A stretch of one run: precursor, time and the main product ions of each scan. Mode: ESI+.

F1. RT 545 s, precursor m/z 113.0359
ion 99.007: 144; ion 98.008: 68; ion 96.081: 326; ion 90.001: 999; ion 89.003: 72; ion 83.061: 41; ion 80.996: 120; ion 63.000: 54

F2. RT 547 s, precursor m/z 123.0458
ion 118.035: 51; ion 100.025: 301; ion 97.052: 44; ion 88.024: 66; ion 82.015: 234; ion 81.071: 46; ion 79.019: 999; ion 70.013: 778; ion 61.008: 99; ion 60.024: 42; ion 56.966: 277

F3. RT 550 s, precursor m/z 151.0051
ion 146.030: 136; ion 128.019: 999; ion 118.035: 79; ion 110.009: 290; ion 105.004: 104; ion 100.025: 352; ion 86.993: 125; ion 82.014: 201; ion 68.983: 109

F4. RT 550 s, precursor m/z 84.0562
ion 84.056: 999; ion 56.050: 287

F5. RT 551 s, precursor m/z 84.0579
ion 84.056: 999; ion 78.037: 52; ion 57.943: 42; ion 56.050: 321

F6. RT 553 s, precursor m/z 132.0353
ion 122.020: 329; ion 117.960: 74; ion 115.964: 167; ion 112.018: 69; ion 111.021: 41; ion 99.004: 93; ion 98.008: 101; ion 97.010: 137; ion 89.003: 708; ion 88.005: 999; ion 79.997: 149; ion 79.019: 79; ion 79.000: 186

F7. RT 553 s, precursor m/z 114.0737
ion 100.006: 71; ion 97.852: 49; ion 91.058: 185; ion 91.001: 383; ion 90.948: 65; ion 81.996: 217; ion 73.047: 165; ion 72.938: 205; ion 71.030: 999; ion 62.025: 395; ion 61.957: 53

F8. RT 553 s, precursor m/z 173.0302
ion 173.030: 60; ion 150.014: 999; ion 132.004: 370; ion 122.020: 385; ion 104.009: 75; ion 99.004: 43

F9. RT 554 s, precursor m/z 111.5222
ion 98.008: 96; ion 97.010: 165; ion 89.003: 660; ion 88.005: 999; ion 79.997: 82; ion 79.018: 45; ion 79.000: 103

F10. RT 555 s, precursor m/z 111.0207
ion 97.010: 92; ion 88.005: 999; ion 79.000: 266

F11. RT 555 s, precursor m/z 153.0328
ion 148.027: 49; ion 140.976: 70; ion 135.970: 88; ion 130.017: 346; ion 117.960: 120; ion 112.018: 295; ion 112.007: 89; ion 111.969: 120; ion 102.022: 120; ion 101.012: 69; ion 100.014: 174; ion 98.008: 153; ion 93.070: 44; ion 89.003: 999; ion 88.005: 119; ion 84.012: 69; ion 79.997: 190; ion 70.992: 41

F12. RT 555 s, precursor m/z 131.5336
ion 122.020: 101; ion 115.964: 102; ion 99.004: 41; ion 97.010: 145; ion 88.005: 999; ion 79.019: 88; ion 79.000: 176

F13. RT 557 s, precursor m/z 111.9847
ion 98.008: 172; ion 89.003: 999; ion 88.005: 87; ion 79.997: 119

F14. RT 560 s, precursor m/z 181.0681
ion 181.068: 722; ion 164.073: 90; ion 146.063: 79; ion 139.988: 493; ion 139.963: 44; ion 131.086: 999; ion 116.972: 829; ion 111.969: 91; ion 98.962: 123; ion 56.966: 59

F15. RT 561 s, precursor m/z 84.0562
ion 84.056: 999; ion 56.050: 317

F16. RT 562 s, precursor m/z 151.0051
ion 146.030: 126; ion 128.020: 999; ion 118.035: 75; ion 110.009: 272; ion 105.004: 92; ion 100.025: 292; ion 86.993: 103; ion 82.014: 181; ion 68.983: 89

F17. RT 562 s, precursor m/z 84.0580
ion 84.056: 999; ion 82.108: 48; ion 56.050: 348

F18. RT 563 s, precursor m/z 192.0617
ion 151.035: 112; ion 146.030: 105; ion 128.019: 999; ion 123.965: 64; ion 110.009: 272; ion 100.025: 56; ion 82.014: 53

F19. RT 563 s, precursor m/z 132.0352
ion 122.019: 264; ion 117.960: 110; ion 116.973: 52; ion 115.964: 119; ion 112.019: 60; ion 100.014: 43; ion 99.004: 128; ion 98.008: 94; ion 97.010: 153; ion 89.003: 862; ion 88.005: 999; ion 79.997: 99; ion 79.018: 46; ion 79.000: 144

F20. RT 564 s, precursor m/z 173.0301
ion 173.030: 61; ion 150.014: 999; ion 132.004: 302; ion 122.020: 375; ion 104.009: 49; ion 99.004: 47

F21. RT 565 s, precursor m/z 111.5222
ion 97.010: 98; ion 89.003: 669; ion 88.005: 999; ion 80.035: 43; ion 79.997: 152; ion 79.018: 46; ion 79.000: 272; ion 60.045: 46; ion 56.966: 47

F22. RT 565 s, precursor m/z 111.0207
ion 97.010: 123; ion 88.005: 999; ion 79.018: 54; ion 79.000: 252; ion 56.966: 46

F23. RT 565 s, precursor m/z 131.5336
ion 122.020: 122; ion 115.964: 110; ion 111.021: 65; ion 97.010: 177; ion 88.005: 999; ion 79.018: 48; ion 79.000: 133

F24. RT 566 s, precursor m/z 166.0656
ion 142.967: 654; ion 125.038: 159; ion 124.087: 57; ion 120.033: 279; ion 115.965: 76; ion 113.964: 62; ion 102.022: 999; ion 84.012: 408; ion 76.093: 55; ion 63.027: 55

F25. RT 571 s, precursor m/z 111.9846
ion 98.008: 156; ion 89.003: 999; ion 88.005: 67; ion 79.997: 118

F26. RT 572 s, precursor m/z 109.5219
ion 87.005: 999; ion 77.999: 717

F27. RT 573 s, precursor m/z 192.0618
ion 151.035: 116; ion 146.030: 102; ion 128.019: 999; ion 123.965: 55; ion 110.009: 318; ion 100.025: 53; ion 96.996: 41; ion 86.993: 41; ion 82.014: 76

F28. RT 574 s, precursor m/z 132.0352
ion 122.019: 179; ion 117.960: 71; ion 116.972: 59; ion 115.964: 122; ion 112.018: 42; ion 111.020: 54; ion 100.014: 68; ion 99.004: 70; ion 98.008: 124; ion 97.010: 142; ion 89.003: 752; ion 88.005: 999; ion 79.997: 80; ion 79.019: 135; ion 79.000: 188

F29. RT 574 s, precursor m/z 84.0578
ion 84.056: 999; ion 77.074: 57; ion 56.050: 378

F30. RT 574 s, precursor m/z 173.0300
ion 173.030: 67; ion 150.014: 999; ion 132.004: 338; ion 122.020: 365; ion 104.009: 53; ion 99.004: 46

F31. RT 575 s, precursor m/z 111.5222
ion 97.010: 117; ion 89.002: 576; ion 88.005: 999; ion 79.997: 153; ion 79.018: 43; ion 79.000: 229; ion 56.965: 48

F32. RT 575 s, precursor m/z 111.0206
ion 97.010: 99; ion 88.005: 999; ion 79.018: 40; ion 79.000: 239

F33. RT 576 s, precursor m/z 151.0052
ion 146.030: 118; ion 128.020: 999; ion 118.035: 51; ion 110.009: 283; ion 105.004: 93; ion 100.025: 283; ion 86.993: 111; ion 82.014: 192; ion 68.983: 86

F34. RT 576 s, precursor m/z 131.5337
ion 122.020: 91; ion 116.972: 43; ion 115.964: 113; ion 111.020: 49; ion 97.010: 162; ion 88.005: 999; ion 79.019: 100; ion 79.000: 176

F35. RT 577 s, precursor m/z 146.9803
ion 142.025: 72; ion 124.015: 999; ion 123.965: 612; ion 105.954: 67; ion 96.854: 59; ion 72.027: 57; ion 68.038: 55; ion 50.966: 52

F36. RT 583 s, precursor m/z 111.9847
ion 98.008: 173; ion 89.003: 999; ion 88.005: 46; ion 79.997: 136

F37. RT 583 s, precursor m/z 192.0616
ion 151.035: 80; ion 146.030: 120; ion 128.019: 999; ion 123.965: 58; ion 110.009: 302; ion 100.025: 62; ion 82.014: 53

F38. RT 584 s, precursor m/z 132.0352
ion 122.019: 224; ion 117.960: 129; ion 116.972: 45; ion 115.965: 142; ion 112.018: 45; ion 111.020: 59; ion 100.015: 46; ion 99.004: 85; ion 98.008: 153; ion 97.010: 85; ion 89.003: 723; ion 88.005: 999; ion 79.997: 130; ion 79.019: 40; ion 79.000: 108

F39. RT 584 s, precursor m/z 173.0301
ion 173.030: 66; ion 150.014: 999; ion 132.004: 349; ion 122.019: 354; ion 104.009: 63

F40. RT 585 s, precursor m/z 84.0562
ion 84.056: 999; ion 67.964: 42; ion 56.050: 303

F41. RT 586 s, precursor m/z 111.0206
ion 97.010: 103; ion 88.005: 999; ion 79.018: 45; ion 79.000: 289; ion 56.965: 42

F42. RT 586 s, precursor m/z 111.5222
ion 98.007: 48; ion 97.010: 72; ion 89.002: 679; ion 88.005: 999; ion 79.997: 177; ion 79.018: 48; ion 79.000: 309

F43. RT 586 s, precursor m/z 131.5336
ion 122.019: 94; ion 115.964: 135; ion 111.021: 42; ion 97.010: 89; ion 88.005: 999; ion 79.018: 57; ion 79.000: 186

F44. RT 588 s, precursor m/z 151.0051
ion 146.030: 129; ion 128.019: 999; ion 118.035: 66; ion 110.009: 280; ion 105.004: 93; ion 100.025: 337; ion 86.993: 113; ion 82.014: 189; ion 68.983: 100

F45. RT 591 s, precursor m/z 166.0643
ion 143.049: 91; ion 142.967: 549; ion 125.038: 157; ion 122.049: 99; ion 120.081: 59; ion 120.033: 226; ion 102.022: 999; ion 101.026: 63; ion 84.012: 406

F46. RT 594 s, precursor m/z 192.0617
ion 151.035: 102; ion 146.030: 113; ion 128.020: 999; ion 123.965: 45; ion 110.009: 310; ion 100.025: 59; ion 82.014: 69

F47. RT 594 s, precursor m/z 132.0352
ion 122.019: 167; ion 117.960: 98; ion 115.965: 93; ion 112.018: 45; ion 99.004: 73; ion 98.008: 154; ion 97.010: 157; ion 89.003: 553; ion 88.005: 999; ion 79.997: 91; ion 79.019: 78; ion 79.000: 126

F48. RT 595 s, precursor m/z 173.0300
ion 173.030: 68; ion 150.014: 999; ion 132.004: 344; ion 122.020: 394; ion 104.009: 65; ion 99.004: 45

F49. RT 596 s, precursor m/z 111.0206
ion 97.010: 125; ion 88.005: 999; ion 79.019: 64; ion 79.000: 263

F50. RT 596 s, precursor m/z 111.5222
ion 98.008: 71; ion 97.010: 110; ion 89.003: 627; ion 88.005: 999; ion 79.997: 110; ion 79.018: 52; ion 79.000: 353; ion 56.965: 46

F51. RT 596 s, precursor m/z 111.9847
ion 98.008: 157; ion 89.003: 999; ion 88.005: 61; ion 79.997: 173

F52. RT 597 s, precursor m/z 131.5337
ion 122.020: 59; ion 115.964: 109; ion 97.010: 128; ion 88.005: 999; ion 79.018: 56; ion 78.999: 149

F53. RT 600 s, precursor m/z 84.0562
ion 84.056: 999; ion 78.898: 39; ion 67.922: 39; ion 56.050: 324; ion 51.002: 43

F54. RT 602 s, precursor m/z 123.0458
ion 100.025: 280; ion 88.024: 94; ion 84.072: 56; ion 82.014: 146; ion 79.018: 999; ion 70.013: 686; ion 61.008: 154; ion 56.965: 340

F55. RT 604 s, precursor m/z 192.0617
ion 151.035: 133; ion 146.030: 131; ion 128.019: 999; ion 110.009: 321; ion 100.025: 88; ion 82.014: 76; ion 68.983: 40

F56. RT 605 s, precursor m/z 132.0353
ion 122.020: 195; ion 117.960: 83; ion 116.972: 50; ion 115.965: 132; ion 112.018: 50; ion 111.021: 63; ion 100.014: 63; ion 99.004: 49; ion 98.008: 86; ion 97.010: 199; ion 89.003: 747; ion 88.005: 999; ion 79.997: 126; ion 79.018: 72; ion 79.000: 161

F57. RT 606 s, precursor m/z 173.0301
ion 173.030: 83; ion 150.014: 999; ion 132.004: 360; ion 122.019: 396; ion 104.009: 75

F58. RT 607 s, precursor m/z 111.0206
ion 97.010: 105; ion 88.005: 999; ion 79.018: 46; ion 79.000: 254

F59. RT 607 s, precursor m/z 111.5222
ion 98.008: 55; ion 97.010: 85; ion 89.002: 645; ion 88.005: 999; ion 79.997: 182; ion 79.018: 56; ion 79.000: 247

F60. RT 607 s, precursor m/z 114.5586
ion 92.000: 55; ion 91.001: 68; ion 82.995: 117; ion 81.996: 59; ion 79.055: 44; ion 71.030: 999; ion 69.071: 70; ion 62.024: 456; ion 53.907: 40

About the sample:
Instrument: Q Exactive
Method: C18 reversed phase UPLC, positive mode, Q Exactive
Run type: blank
Data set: Massive Cotton pos gutcontent faeces
